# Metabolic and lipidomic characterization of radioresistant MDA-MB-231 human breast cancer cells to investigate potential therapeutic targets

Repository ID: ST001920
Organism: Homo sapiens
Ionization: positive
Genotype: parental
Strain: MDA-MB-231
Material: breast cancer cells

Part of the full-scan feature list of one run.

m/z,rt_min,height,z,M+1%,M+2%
746.6,0.25,3.7e4,-,-,-
787.2,0.25,9.8e4,-,-,-
804.1,0.25,5.6e4,1,50,-
1011.2,0.26,1.2e5,1,74,-
804.3,0.26,4.9e4,1,57,-
785.0,0.26,4.2e4,-,-,-
785.5,0.26,3.5e4,-,-,-
760.5,0.26,1.1e5,1,49,-
802.7,0.26,8.8e4,-,-,-
563.2,0.26,5.4e4,1,36,-
819.3,0.26,5.8e4,-,-,-
1010.6,0.27,6.8e4,-,-,-
819.9,0.27,4.1e4,-,-,-
595.0,0.27,4.0e4,-,-,-
787.5,0.28,7.5e4,-,-,-
507.6,0.28,6.0e4,-,-,-
802.3,0.28,5.8e4,-,-,-
732.7,0.28,5.3e4,-,-,-
1013.4,0.28,6.1e4,-,-,-
788.6,0.28,6.3e4,-,-,-
746.5,0.28,3.7e4,-,-,-
733.5,0.29,3.9e4,-,-,-
788.0,0.29,7.2e4,-,-,-
610.9,0.29,3.8e4,-,-,-
761.3,0.29,5.7e4,-,-,-
782.5,0.29,3.7e4,1,60,-
787.0,0.29,1.2e5,1,66,-
1011.6,0.29,9.6e4,-,-,-
1010.3,0.29,4.3e4,-,-,-
595.0,0.30,3.8e4,-,-,-
1011.5,0.30,1.1e5,-,-,-
803.2,0.30,8.5e4,-,-,-
785.3,0.30,4.0e4,-,-,-
1010.9,0.30,8.0e4,-,-,-
720.6,0.30,3.9e4,-,-,-
762.5,0.30,3.6e4,-,-,-
760.5,0.31,1.1e5,-,-,-
506.6,0.31,1.3e5,-,-,-
786.2,0.31,7.4e4,-,-,-
746.5,0.31,3.7e4,-,-,-
786.7,0.31,1.2e5,-,-,-
802.6,0.31,7.9e4,1,77,-
507.5,0.31,5.3e4,-,-,-
563.2,0.32,4.1e4,-,-,-
802.4,0.32,5.6e4,-,-,-
610.8,0.32,4.1e4,-,-,-
506.6,0.32,1.3e5,-,-,-
800.9,0.32,6.4e4,-,-,-
594.9,0.32,4.2e4,-,-,-
787.2,0.33,1.1e5,-,-,-
758.7,0.33,4.6e4,-,-,-
578.6,0.33,3.7e4,-,-,-
1011.3,0.33,1.1e5,1,75,-
819.0,0.33,7.2e4,-,-,-
804.0,0.33,5.8e4,-,-,-
762.7,0.33,3.5e4,-,-,-
801.2,0.34,7.6e4,-,-,-
1012.2,0.34,7.0e4,-,-,-
507.6,0.34,5.9e4,-,-,-
785.2,0.34,3.9e4,-,-,-
594.6,0.34,3.7e4,-,-,-
579.0,0.34,3.6e4,-,-,-
761.5,0.34,6.1e4,-,-,-
720.4,0.34,3.7e4,1,57,-
785.9,0.35,4.9e4,-,-,-
1011.6,0.35,9.8e4,-,-,-
1011.0,0.35,9.5e4,-,-,-
800.4,0.35,5.6e4,-,-,-
758.7,0.35,4.2e4,-,-,-
733.5,0.35,3.5e4,-,-,-
819.0,0.35,6.4e4,-,-,-
804.4,0.35,4.2e4,-,-,-
788.3,0.35,5.9e4,-,-,-
1010.7,0.36,6.7e4,-,-,-
578.7,0.36,3.6e4,-,-,-
760.6,0.36,1.1e5,-,-,-
720.6,0.37,3.7e4,-,-,-
732.5,0.37,6.3e4,-,-,-
1039.4,0.37,4.4e4,1,24,-
819.4,0.38,6.1e4,-,-,-
787.3,0.38,1.1e5,-,-,-
1013.0,0.38,6.4e4,-,-,-
720.5,0.38,3.7e4,-,-,-
802.3,0.38,6.3e4,-,-,-
786.5,0.39,1.0e5,-,-,-
819.9,0.39,3.7e4,1,63,-
1010.3,0.39,3.7e4,-,-,-
761.5,0.39,5.7e4,1,47,-
1013.4,0.40,5.1e4,-,-,-
786.1,0.40,6.7e4,-,-,-
1011.2,0.41,1.1e5,-,-,-
761.7,0.41,5.3e4,-,-,-
758.6,0.41,3.8e4,-,-,-
787.0,0.41,1.1e5,-,-,-
1010.6,0.41,4.4e4,-,-,-
800.9,0.41,6.3e4,-,-,-
563.3,0.41,4.3e4,1,52,-
787.6,0.42,8.6e4,-,-,-
1012.6,0.42,7.0e4,1,62,-
761.5,0.42,6.2e4,-,-,-
760.0,0.42,4.9e4,-,-,-
820.1,0.42,4.2e4,-,-,-
782.5,0.42,3.7e4,-,-,-
720.4,0.43,4.3e4,-,-,-
819.3,0.43,4.7e4,-,-,-
800.5,0.43,4.2e4,-,-,-
1010.8,0.44,6.7e4,-,-,-
594.6,0.44,3.6e4,-,-,-
578.7,0.44,3.5e4,-,-,-
801.0,0.44,5.6e4,-,-,-
732.5,0.44,6.1e4,-,-,-
802.1,0.44,5.4e4,-,-,-
802.2,0.44,5.6e4,-,-,-
789.0,0.45,5.1e4,-,-,-
820.3,0.45,4.0e4,-,-,-
1010.5,0.45,3.9e4,-,-,-
786.0,0.45,4.8e4,-,-,-
507.6,0.45,5.2e4,1,35,-
595.0,0.45,4.0e4,-,-,-
819.3,0.45,6.0e4,1,70,-
610.9,0.45,3.8e4,-,-,-
803.0,0.45,8.2e4,-,-,-
1012.7,0.45,6.1e4,-,-,-
1013.1,0.45,5.4e4,-,-,-
802.8,0.46,1.0e5,-,-,-
758.4,0.46,4.0e4,-,-,-
563.1,0.46,4.3e4,-,-,-
788.8,0.46,4.2e4,-,-,-
1012.3,0.46,8.3e4,-,-,-
563.3,0.47,4.0e4,-,-,-
788.0,0.47,7.8e4,-,-,-
801.1,0.47,5.8e4,-,-,-
818.6,0.47,4.9e4,-,-,-
804.2,0.48,5.3e4,-,-,-
720.4,0.48,3.9e4,-,-,-
760.0,0.48,3.6e4,-,-,-
733.4,0.48,3.6e4,-,-,-
787.0,0.48,1.1e5,-,-,-
800.7,0.48,4.5e4,-,-,-
1011.3,0.48,1.1e5,1,65,-
804.1,0.48,4.5e4,-,-,-
804.5,0.48,3.9e4,-,-,-
760.5,0.49,1.0e5,-,-,-
1011.8,0.49,9.4e4,-,-,-
801.9,0.49,4.6e4,-,-,-
1010.9,0.50,8.6e4,-,-,-
1012.3,0.50,8.7e4,-,-,-
788.2,0.50,6.6e4,1,60,-
784.7,0.50,4.3e4,1,72,-
801.5,0.50,4.6e4,-,-,-
1013.6,0.51,4.3e4,-,-,-
818.3,0.51,3.9e4,-,-,-
506.7,0.51,1.0e5,-,-,-
804.1,0.51,4.7e4,-,-,-
595.0,0.51,3.9e4,1,53,-
594.9,0.51,4.3e4,1,48,-
803.2,0.52,7.6e4,1,59,-
819.2,0.52,5.8e4,-,-,-
758.8,0.52,3.7e4,1,76,-
507.5,0.52,4.5e4,-,-,-
758.9,0.52,3.7e4,-,-,-
801.6,0.52,6.1e4,-,-,-
819.1,0.52,5.7e4,1,64,-
788.7,0.52,4.8e4,-,-,-
1013.2,0.52,3.5e4,-,-,-
801.4,0.52,5.2e4,-,-,-
818.7,0.52,4.9e4,-,-,-
594.5,0.52,3.7e4,-,-,-
1011.2,0.53,1.0e5,-,-,-
787.7,0.53,7.6e4,-,-,-
1013.4,0.53,4.2e4,-,-,-
819.4,0.53,4.5e4,-,-,-
507.7,0.53,4.4e4,-,-,-
787.2,0.53,1.0e5,-,-,-
1011.9,0.53,7.0e4,-,-,-
1009.3,0.54,3.6e4,-,-,-
720.5,0.54,3.5e4,-,-,-
788.3,0.54,6.4e4,1,52,-
800.5,0.54,4.9e4,-,-,-
732.6,0.54,6.2e4,-,-,-
563.3,0.54,4.0e4,-,-,-
734.6,0.54,3.6e4,-,-,-
1010.7,0.55,4.6e4,-,-,-
789.2,0.55,3.7e4,1,72,-
803.2,0.55,8.5e4,1,47,-
1013.0,0.55,3.7e4,1,86,-
506.6,0.55,1.1e5,-,-,-
802.8,0.55,7.9e4,1,59,-
784.7,0.55,3.9e4,-,-,-
820.3,0.55,3.5e4,1,51,-
787.5,0.55,9.7e4,1,63,-
1012.4,0.55,7.8e4,-,-,-
801.1,0.55,5.6e4,-,-,-
761.6,0.55,4.6e4,1,33,24
1011.5,0.56,1.0e5,1,64,-
803.5,0.56,6.9e4,-,-,-
819.7,0.56,3.5e4,1,80,-
614.7,0.56,4.6e4,-,-,-
615.0,0.56,4.1e4,-,-,-
761.1,0.58,6.4e4,1,73,-
761.5,0.58,9.8e4,1,21,21
733.6,0.58,5.4e4,1,51,-
760.6,0.59,9.5e4,-,-,-
506.7,0.59,8.3e4,1,43,-
732.6,0.59,5.9e4,-,-,-
782.6,0.59,4.1e4,1,54,-
786.7,0.59,3.7e4,1,63,-
760.9,0.60,1.4e5,-,-,-
733.0,0.60,7.1e4,1,47,-
508.0,0.60,4.8e4,1,42,15
786.9,0.60,4.5e4,1,62,-
759.0,0.60,3.7e4,1,50,-
506.7,0.61,4.2e5,1,42,17
760.6,0.61,3.7e5,1,43,22
782.6,0.61,2.3e5,-,-,-
733.6,0.61,1.4e5,-,-,-
734.6,0.61,1.3e5,-,-,-
720.3,0.61,1.1e5,1,55,25
742.5,0.61,1.0e5,-,-,-
756.6,0.61,1.0e5,-,-,-
786.6,0.61,1.0e5,1,73,-
808.5,0.61,1.0e5,-,-,-
758.6,0.61,1.0e5,-,-,-
780.6,0.61,9.5e4,-,-,-
706.5,0.61,8.7e4,1,56,11
703.5,0.61,8.6e4,1,38,20
768.5,0.61,8.4e4,-,-,-
755.6,0.61,8.3e4,1,4,-
788.5,0.61,7.7e4,-,-,-
726.5,0.61,6.0e4,-,-,-
718.5,0.61,5.7e4,1,58,-
748.5,0.61,5.4e4,-,-,-
704.4,0.61,5.3e4,1,32,-
774.5,0.61,5.1e4,1,44,-
522.3,0.61,4.8e4,-,-,-
785.4,0.61,4.7e4,-,-,-
796.6,0.61,4.7e4,-,-,-
744.4,0.61,4.6e4,-,-,-
815.5,0.61,4.1e4,1,49,-
832.4,0.61,4.0e4,1,32,-
785.7,0.61,3.8e4,-,-,-
522.6,0.61,3.7e4,1,36,-
615.3,0.63,6.9e4,1,39,-
631.2,0.63,6.0e4,1,39,18
613.1,0.63,3.9e4,1,64,-
617.1,0.63,3.9e4,1,39,27
614.9,0.63,5.6e4,1,52,-
630.9,0.63,4.6e4,1,45,-
760.7,0.64,2.0e5,1,42,26
782.8,0.64,8.3e4,1,52,-
734.8,0.64,6.8e4,1,43,-
786.7,0.64,6.4e4,-,-,-
507.9,0.64,6.3e4,-,-,-
746.8,0.64,6.3e4,1,40,-
703.8,0.64,4.9e4,1,65,30
788.7,0.64,4.6e4,-,-,-
758.8,0.64,4.6e4,1,48,-
733.7,0.64,4.6e4,-,-,-
768.7,0.64,4.3e4,1,48,-
754.7,0.64,4.1e4,1,39,-
784.6,0.64,3.9e4,1,57,-
706.8,0.64,3.8e4,1,43,-
784.9,0.64,3.8e4,1,58,-
762.0,0.64,8.1e4,-,-,-
761.0,0.64,4.4e4,-,-,-
760.6,0.66,2.2e5,1,38,21
506.7,0.66,1.6e5,-,-,-
732.6,0.66,1.2e5,1,46,-
734.6,0.66,7.1e4,1,36,-
782.7,0.66,7.1e4,1,41,-
720.6,0.66,6.9e4,1,45,-
786.7,0.66,6.9e4,1,74,-
758.6,0.66,6.5e4,1,38,-
746.6,0.66,4.8e4,1,26,29
788.5,0.66,4.5e4,1,43,-
706.6,0.66,4.4e4,1,51,16
754.6,0.66,4.0e4,1,35,-
784.7,0.66,3.8e4,1,65,-
733.4,0.66,3.7e4,-,-,-
703.6,0.66,3.7e4,-,-,-
761.4,0.71,5.2e4,1,43,-
760.6,0.73,6.8e4,1,51,26
782.7,0.73,4.5e4,1,56,-
732.6,0.73,4.0e4,-,-,-
733.3,0.73,6.8e4,1,43,-
507.8,0.73,5.5e4,1,44,21
762.1,0.73,5.2e4,-,-,-
761.6,0.74,8.6e4,1,41,18
506.7,0.75,1.5e5,1,41,14
733.7,0.75,4.2e4,-,-,-
746.7,0.75,4.2e4,1,48,-
782.6,0.75,4.0e4,1,63,-
787.8,0.75,3.6e4,-,-,-
732.7,0.76,1.2e5,1,40,-
782.6,0.76,1.0e5,-,-,-
720.6,0.76,7.9e4,1,34,23
734.6,0.76,7.4e4,1,42,10
786.5,0.76,7.2e4,1,58,-
758.7,0.76,5.5e4,-,-,-
703.6,0.76,5.2e4,1,72,27
756.6,0.76,4.5e4,1,21,-
706.6,0.76,4.0e4,1,41,20
788.6,0.76,4.0e4,1,31,-
808.7,0.76,3.8e4,1,39,-
784.6,0.76,3.8e4,1,57,-
768.6,0.76,3.7e4,1,44,-
760.6,0.77,1.5e5,1,67,29
746.6,0.77,4.9e4,1,48,-
507.3,0.78,5.3e4,1,39,17
733.3,0.78,5.0e4,1,40,-
762.0,0.78,3.7e4,1,47,-
506.6,0.79,1.1e5,1,43,28
760.5,0.79,1.0e5,1,52,-
732.5,0.79,6.7e4,-,-,-
786.5,0.79,4.9e4,1,77,-
782.5,0.79,4.7e4,1,69,-
720.5,0.79,4.2e4,1,42,-
762.1,0.80,1.0e5,1,77,-
762.7,0.80,9.6e4,1,63,9
787.8,0.80,4.2e4,1,79,-
784.1,0.80,3.9e4,1,64,-
735.5,0.80,3.7e4,-,-,-
734.0,0.80,3.6e4,-,-,-
761.6,0.80,9.9e4,-,-,-
506.7,0.81,1.2e5,1,34,-
760.5,0.81,1.0e5,-,-,-
782.6,0.81,7.9e4,-,-,-
732.6,0.81,6.2e4,-,-,-
754.6,0.81,3.8e4,1,39,-
615.3,0.82,6.2e4,1,58,-
614.8,0.82,5.8e4,-,-,-
631.2,0.82,4.8e4,-,-,-
617.0,0.82,3.7e4,1,57,-
761.0,0.84,6.6e4,-,-,-
733.3,0.84,3.9e4,-,-,-
761.3,0.88,3.9e4,1,48,-
759.0,0.89,5.9e4,1,62,-
760.8,0.90,2.8e5,1,45,21
506.9,0.90,2.4e5,1,29,14
732.9,0.90,1.6e5,-,-,-
782.7,0.90,9.2e4,-,-,-
734.8,0.90,9.1e4,1,37,-
786.8,0.90,8.4e4,1,58,-
720.8,0.90,8.2e4,1,41,-
758.7,0.90,7.8e4,1,47,-
788.7,0.90,6.9e4,1,38,-
746.8,0.90,6.2e4,1,39,-
703.9,0.90,5.2e4,-,-,-
784.8,0.90,5.1e4,1,48,-
754.9,0.90,4.4e4,-,-,-
768.7,0.90,4.1e4,1,53,-
808.8,0.90,4.0e4,-,-,-
718.7,0.90,3.9e4,1,60,-
810.7,0.90,3.8e4,1,55,-
704.9,0.90,3.8e4,1,41,-
615.4,0.90,4.6e4,1,44,-
762.5,0.91,1.3e5,1,15,11
764.4,0.91,4.5e4,1,34,29
736.2,0.91,4.2e4,-,-,-
736.7,0.91,3.8e4,1,14,-
760.6,0.91,3.6e5,1,40,17
782.6,0.91,1.1e5,1,56,-
720.5,0.91,9.1e4,1,50,24
758.6,0.91,8.1e4,1,61,-
733.4,0.91,6.8e4,-,-,-
754.6,0.91,6.8e4,1,35,-
703.5,0.91,6.5e4,1,54,28
768.5,0.91,5.6e4,1,43,-
784.6,0.91,5.4e4,1,44,-
704.6,0.91,4.9e4,1,38,-
756.6,0.91,4.7e4,1,43,-
810.5,0.91,4.7e4,1,64,-
742.6,0.91,4.5e4,1,44,-
780.6,0.91,4.4e4,1,54,-
748.6,0.91,4.1e4,1,50,-
790.4,0.91,3.8e4,1,50,30
770.4,0.91,3.7e4,1,41,-
790.6,0.91,3.6e4,1,46,-
506.6,0.91,2.5e5,1,41,22
732.6,0.91,1.8e5,1,48,-
786.6,0.91,1.1e5,1,52,-
746.6,0.91,7.0e4,1,46,-
734.5,0.91,6.8e4,1,62,-
788.5,0.91,5.7e4,1,61,-
706.6,0.91,5.6e4,1,45,30
808.5,0.91,5.4e4,1,67,-
718.6,0.91,4.5e4,1,45,-
703.6,0.91,3.8e4,-,-,-
595.0,1.00,3.5e4,1,41,27
800.5,1.02,6.2e4,-,-,-
608.9,1.02,4.6e4,-,-,-
594.8,1.03,5.0e4,1,39,-
732.7,1.03,6.2e4,1,44,-
506.6,1.03,1.2e5,1,31,-
788.6,1.03,5.1e4,-,-,-
1011.1,1.03,1.4e5,-,-,-
1011.8,1.03,1.0e5,-,-,-
787.6,1.04,6.7e4,-,-,-
507.5,1.04,4.5e4,-,-,-
786.5,1.04,8.7e4,1,77,-
